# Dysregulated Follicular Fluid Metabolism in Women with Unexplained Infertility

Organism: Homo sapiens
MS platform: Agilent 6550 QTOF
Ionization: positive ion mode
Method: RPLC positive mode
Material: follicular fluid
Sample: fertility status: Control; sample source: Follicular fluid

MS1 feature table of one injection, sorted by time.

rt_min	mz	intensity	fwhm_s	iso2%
19.41	131.0125	3.9e2	24	-
19.41	214.0121	3.9e2	17	-
19.41	207.9855	3.4e2	17	-
19.46	173.0467	1.4e3	19	-
19.46	172.0118	1.3e3	16	-
19.46	141.0371	8.3e2	14	-
19.46	120.0897	7.4e2	14	-
19.46	129.1000	3.3e2	12	-
19.46	312.0109	3.1e2	22	-
19.46	181.9842	3.0e2	24	-
19.48	215.0551	7.4e2	63	-
19.48	182.0578	5.6e2	31	-
19.48	183.0986	4.3e2	87	-
19.48	127.0836	3.9e2	13	-
19.48	160.0940	3.5e2	22	-
19.48	302.9548	3.3e2	29	-
19.48	377.8940	3.2e2	23	-
19.48	177.1243	3.1e2	14	-
19.52	255.1033	4.8e2	17	-
19.52	378.8892	3.0e2	17	-
19.56	146.0597	8.6e2	18	-
19.56	119.5660	6.8e2	27	-
19.56	188.0645	5.8e2	44	-
19.56	310.3064	5.6e2	51	-
19.56	149.9972	3.8e2	111	-
19.56	221.0215	3.7e2	30	-
19.56	167.1405	3.6e2	43	-
19.56	297.2384	3.1e2	13	-
19.60	107.0246	7.9e2	21	-
19.60	132.8994	5.2e2	13	-
19.60	211.0595	5.1e2	26	-
19.60	128.1413	4.8e2	39	-
19.60	148.0942	4.7e2	38	-
19.60	195.0028	4.7e2	16	-
19.60	150.9817	4.3e2	13	-
19.60	278.9665	4.3e2	10	-
19.60	156.0106	3.5e2	16	-
19.60	269.0600	2.8e2	16	-
19.66	192.9299	7.3e2	49	-
19.66	253.0104	6.8e2	41	-
